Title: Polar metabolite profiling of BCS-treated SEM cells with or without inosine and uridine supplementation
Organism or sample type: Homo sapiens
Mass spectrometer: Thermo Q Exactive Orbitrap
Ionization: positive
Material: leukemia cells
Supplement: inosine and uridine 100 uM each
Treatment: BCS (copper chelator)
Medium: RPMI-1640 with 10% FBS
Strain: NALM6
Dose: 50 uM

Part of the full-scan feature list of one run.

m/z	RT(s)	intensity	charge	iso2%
149.058	511	2.3e6	-	-
206.055	511	2.1e6	-	-
136.064	511	2.1e6	-	-
130.046	511	2.0e6	-	-
339.107	511	1.4e6	-	-
185.071	511	1.2e6	-	-
184.073	512	3.1e8	1	1
102.055	512	3.6e7	1	-
131.034	512	2.9e6	-	-
84.044	513	4.2e7	-	-
76.039	513	4.9e6	-	-
148.065	513	3.7e6	-	-
216.063	515	1.1e7	1	-
184.082	515	1.7e6	-	-
118.061	516	8.9e6	1	-
399.144	516	8.8e6	1	4
148.012	516	1.4e6	-	-
132.077	518	1.5e7	1	-
106.050	518	1.3e7	-	-
110.057	518	1.1e6	-	-
76.039	519	5.9e6	1	-
688.134	519	1.7e6	1	17
149.064	520	1.5e7	-	-
162.076	520	5.2e6	-	-
88.039	520	1.2e6	-	-
98.984	521	4.7e6	-	-
509.076	521	3.1e6	-	-
84.044	522	1.1e7	-	-
131.053	522	5.2e6	-	-
148.079	522	2.1e6	-	-
144.065	522	1.2e6	-	-
147.076	523	4.0e7	1	-
133.061	523	4.6e6	-	-
134.045	523	1.5e6	-	-
505.069	524	1.4e8	1	8
508.073	524	1.8e7	-	-
176.103	524	4.3e6	1	-
306.075	524	4.1e6	1	6
159.076	524	3.4e6	1	-
139.055	524	1.7e6	-	-
102.055	526	5.2e6	-	-
477.081	526	1.6e6	-	-
510.068	526	1.4e6	1	-
263.087	527	6.9e6	1	-
527.051	527	2.2e6	-	-
190.047	527	1.2e6	-	-
173.021	528	6.0e7	1	1
98.984	528	1.9e7	-	-
320.073	528	2.1e6	1	-
278.063	528	1.2e6	-	-
345.034	529	8.4e6	1	3
140.011	529	5.6e6	-	-
195.003	529	4.9e6	1	-
321.092	531	1.3e6	1	-
250.092	534	3.4e6	1	-
419.081	534	1.9e6	1	-
410.073	535	1.4e6	-	-
489.114	536	6.6e6	1	3
166.071	537	9.6e6	-	-
130.159	538	2.3e6	-	-
275.134	538	1.5e6	1	-
428.036	542	7.5e6	1	-
245.113	542	3.1e6	1	-
212.043	542	1.1e6	-	-
608.089	546	4.4e6	1	5
204.087	546	2.5e6	-	-
262.050	547	2.1e6	-	-
137.046	549	2.8e6	-	-
131.053	550	2.4e6	-	-
137.046	551	9.2e6	-	-
191.066	551	1.3e6	1	-
166.071	552	4.7e7	1	1
130.159	552	2.7e6	-	-
137.046	557	2.5e7	-	-
231.097	557	4.8e6	1	-
102.055	557	4.6e6	-	-
360.113	557	1.7e6	-	-
319.077	557	1.1e6	-	-
124.087	558	1.7e6	-	-
349.054	559	4.9e7	1	2
293.097	559	2.0e7	1	-
277.139	559	5.4e6	1	-
275.087	559	2.7e6	1	-
371.035	559	2.6e6	-	-
224.076	559	1.7e6	-	-
697.100	560	1.1e7	1	7
138.049	560	1.6e6	-	-
490.073	560	1.4e6	-	-
131.034	561	1.3e6	-	-
210.061	562	1.1e7	1	2
192.050	562	9.5e6	1	1
233.026	562	6.3e6	1	-
174.040	562	3.1e6	1	-
120.065	562	2.9e6	1	-
226.180	562	1.6e6	-	-
230.066	564	2.4e6	1	-
102.055	565	4.7e6	-	-
365.068	565	2.0e6	-	-
142.026	565	1.7e6	-	-
248.076	565	1.7e6	1	-
